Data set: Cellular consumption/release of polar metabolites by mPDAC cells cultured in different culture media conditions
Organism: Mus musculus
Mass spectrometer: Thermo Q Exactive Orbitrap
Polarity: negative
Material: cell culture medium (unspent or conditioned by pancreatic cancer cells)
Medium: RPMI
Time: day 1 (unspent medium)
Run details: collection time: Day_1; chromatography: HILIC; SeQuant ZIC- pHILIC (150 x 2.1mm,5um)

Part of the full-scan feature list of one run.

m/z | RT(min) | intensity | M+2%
179.925 | 9.99 | 2.1e4 | -
127.007 | 10.00 | 2.2e5 | -
85.030 | 10.00 | 1.1e5 | -
394.109 | 10.00 | 7.5e4 | -
577.016 | 10.00 | 4.2e4 | -
180.118 | 10.00 | 4.2e4 | -
117.050 | 10.00 | 3.3e4 | -
284.270 | 10.00 | 2.4e4 | -
506.353 | 10.00 | 2.3e4 | -
427.015 | 10.02 | 7.9e4 | -
127.026 | 10.02 | 6.3e4 | -
555.035 | 10.02 | 5.0e4 | -
263.101 | 10.02 | 4.5e4 | -
254.028 | 10.02 | 3.0e4 | -
171.068 | 10.02 | 2.9e4 | -
577.238 | 10.02 | 2.8e4 | -
191.021 | 10.02 | 2.5e4 | -
97.583 | 10.02 | 1.9e4 | -
114.020 | 10.04 | 2.0e5 | -
281.048 | 10.04 | 9.9e4 | -
259.066 | 10.04 | 9.6e4 | -
126.999 | 10.04 | 8.9e4 | -
315.125 | 10.04 | 6.5e4 | -
127.028 | 10.04 | 6.0e4 | -
289.066 | 10.04 | 4.7e4 | -
317.132 | 10.04 | 4.4e4 | -
275.120 | 10.04 | 3.4e4 | -
323.101 | 10.04 | 3.3e4 | -
146.047 | 10.04 | 3.0e4 | -
303.031 | 10.04 | 2.5e4 | -
180.068 | 10.04 | 2.4e4 | -
292.202 | 10.04 | 2.3e4 | -
178.468 | 10.04 | 2.1e4 | -
85.181 | 10.04 | 2.0e4 | -
264.922 | 10.04 | 1.7e4 | -
245.090 | 10.06 | 2.1e5 | -
82.030 | 10.06 | 1.6e5 | -
166.064 | 10.06 | 5.0e4 | -
163.036 | 10.06 | 4.2e4 | -
80.966 | 10.06 | 3.5e4 | -
431.050 | 10.06 | 3.0e4 | -
156.068 | 10.06 | 2.9e4 | -
317.046 | 10.06 | 2.9e4 | -
404.953 | 10.06 | 2.3e4 | -
185.219 | 10.06 | 1.9e4 | -
290.090 | 10.06 | 1.8e4 | -
92.483 | 10.06 | 1.8e4 | -
302.975 | 10.08 | 1.3e5 | -
153.029 | 10.08 | 6.8e4 | -
131.052 | 10.08 | 6.6e4 | -
150.088 | 10.08 | 6.6e4 | -
375.146 | 10.08 | 3.6e4 | -
94.993 | 10.08 | 3.1e4 | -
248.074 | 10.08 | 2.6e4 | -
137.025 | 10.08 | 2.3e4 | -
227.131 | 10.08 | 1.9e4 | -
177.071 | 10.10 | 3.9e4 | -
299.975 | 10.10 | 2.9e4 | -
86.044 | 10.10 | 2.5e4 | -
95.985 | 10.10 | 2.5e4 | -
301.978 | 10.12 | 1.2e5 | -
369.048 | 10.12 | 4.3e4 | -
324.046 | 10.12 | 3.9e4 | -
638.163 | 10.12 | 3.5e4 | -
417.191 | 10.12 | 3.1e4 | -
293.012 | 10.12 | 2.4e4 | -
340.900 | 10.12 | 2.1e4 | -
193.022 | 10.12 | 2.1e4 | -
378.957 | 10.14 | 1.8e5 | 18
94.978 | 10.14 | 1.2e5 | -
132.924 | 10.14 | 7.0e4 | -
197.086 | 10.14 | 5.0e4 | -
382.991 | 10.14 | 4.2e4 | -
307.010 | 10.14 | 3.0e4 | -
309.027 | 10.14 | 2.5e4 | -
91.023 | 10.14 | 2.0e4 | -
270.105 | 10.16 | 1.3e5 | -
288.911 | 10.16 | 7.4e4 | -
188.058 | 10.16 | 5.5e4 | -
306.014 | 10.16 | 4.7e4 | -
136.044 | 10.16 | 4.2e4 | -
277.966 | 10.16 | 2.6e4 | -
140.920 | 10.16 | 2.2e4 | -
164.036 | 10.16 | 2.1e4 | -
286.914 | 10.18 | 1.6e5 | -
116.929 | 10.18 | 1.3e5 | -
310.904 | 10.18 | 1.0e5 | -
209.936 | 10.18 | 9.7e4 | 46
124.041 | 10.18 | 6.4e4 | -
115.004 | 10.18 | 5.6e4 | -
397.007 | 10.18 | 4.2e4 | -
123.057 | 10.18 | 3.8e4 | -
317.003 | 10.18 | 3.7e4 | -
181.046 | 10.18 | 3.3e4 | -
188.941 | 10.18 | 2.7e4 | -
207.038 | 10.18 | 2.6e4 | -
201.040 | 10.18 | 2.3e4 | -
77.970 | 10.18 | 2.1e4 | -
313.933 | 10.20 | 7.2e4 | -
138.060 | 10.20 | 5.0e4 | -
234.923 | 10.20 | 4.2e4 | -
236.955 | 10.20 | 3.6e4 | -
166.959 | 10.20 | 3.2e4 | -
265.085 | 10.20 | 2.5e4 | -
292.893 | 10.20 | 2.4e4 | -
311.904 | 10.20 | 2.0e4 | -
334.128 | 10.20 | 2.0e4 | -
258.984 | 10.22 | 8.3e4 | -
233.926 | 10.22 | 5.7e4 | -
107.042 | 10.22 | 3.2e4 | -
411.093 | 10.22 | 2.9e4 | -
321.026 | 10.22 | 2.7e4 | -
237.952 | 10.22 | 2.6e4 | -
360.013 | 10.22 | 2.3e4 | -
257.047 | 10.22 | 2.1e4 | -
90.019 | 10.22 | 2.1e4 | -
199.057 | 10.22 | 2.1e4 | -
358.990 | 10.24 | 1.4e5 | -
290.121 | 10.24 | 4.9e4 | -
166.027 | 10.24 | 4.0e4 | -
142.918 | 10.24 | 2.9e4 | -
272.088 | 10.24 | 2.8e4 | -
282.012 | 10.26 | 1.7e5 | -
279.002 | 10.26 | 1.4e5 | -
355.981 | 10.26 | 1.3e5 | -
283.009 | 10.26 | 1.0e5 | -
234.072 | 10.26 | 7.7e4 | -
94.973 | 10.26 | 5.9e4 | -
280.008 | 10.26 | 5.1e4 | -
225.111 | 10.26 | 4.4e4 | -
237.082 | 10.26 | 3.7e4 | -
238.130 | 10.26 | 3.6e4 | -
155.948 | 10.26 | 3.5e4 | -
165.060 | 10.26 | 2.6e4 | -
106.043 | 10.28 | 1.3e5 | -
279.999 | 10.28 | 1.1e5 | -
249.998 | 10.28 | 1.0e5 | -
208.085 | 10.28 | 7.4e4 | -
256.097 | 10.28 | 6.1e4 | -
185.024 | 10.28 | 5.8e4 | -
182.014 | 10.28 | 5.7e4 | -
200.025 | 10.28 | 5.6e4 | -
293.131 | 10.28 | 5.2e4 | -
199.002 | 10.28 | 3.8e4 | -
135.031 | 10.28 | 3.6e4 | -
122.968 | 10.28 | 3.3e4 | -
147.039 | 10.28 | 3.1e4 | -
189.078 | 10.28 | 2.7e4 | -
163.989 | 10.28 | 2.4e4 | -
150.024 | 10.30 | 1.9e5 | -
237.007 | 10.30 | 7.3e4 | -
78.960 | 10.30 | 6.3e4 | -
290.139 | 10.30 | 6.3e4 | -
334.101 | 10.30 | 5.7e4 | -
203.035 | 10.30 | 5.5e4 | -
188.094 | 10.30 | 4.5e4 | -
109.050 | 10.30 | 3.7e4 | -
106.040 | 10.30 | 3.0e4 | -
159.067 | 10.30 | 2.6e4 | -
320.110 | 10.30 | 2.2e4 | -
337.970 | 10.30 | 2.1e4 | -
129.028 | 10.30 | 2.1e4 | -
85.176 | 10.30 | 1.9e4 | -
406.905 | 10.30 | 1.8e4 | -
316.112 | 10.32 | 1.5e5 | -
159.031 | 10.32 | 8.2e4 | -
354.083 | 10.32 | 5.4e4 | -
291.051 | 10.32 | 5.2e4 | -
172.021 | 10.32 | 4.8e4 | -
250.078 | 10.32 | 4.0e4 | -
86.025 | 10.32 | 3.2e4 | -
124.002 | 10.32 | 2.5e4 | -
143.109 | 10.32 | 2.4e4 | -
403.008 | 10.34 | 2.0e5 | -
317.098 | 10.34 | 1.9e5 | -
219.067 | 10.34 | 1.9e5 | -
326.112 | 10.34 | 1.4e5 | -
144.068 | 10.34 | 6.2e4 | -
424.043 | 10.34 | 5.9e4 | -
301.065 | 10.34 | 5.5e4 | -
381.102 | 10.34 | 4.8e4 | -
175.062 | 10.34 | 4.1e4 | -
301.056 | 10.34 | 4.1e4 | -
137.987 | 10.34 | 3.5e4 | -
340.893 | 10.34 | 3.3e4 | -
187.063 | 10.34 | 3.1e4 | -
115.950 | 10.34 | 2.5e4 | -
95.985 | 10.34 | 2.5e4 | -
191.058 | 10.34 | 2.4e4 | -
81.046 | 10.34 | 2.4e4 | -
284.270 | 10.34 | 2.3e4 | -
268.097 | 10.34 | 2.1e4 | -
123.990 | 10.34 | 1.9e4 | -
75.477 | 10.34 | 1.8e4 | -
146.041 | 10.36 | 1.4e5 | -
266.942 | 10.36 | 9.3e4 | -
151.078 | 10.36 | 7.0e4 | -
159.540 | 10.36 | 6.2e4 | -
324.027 | 10.36 | 5.9e4 | -
160.063 | 10.36 | 4.7e4 | -
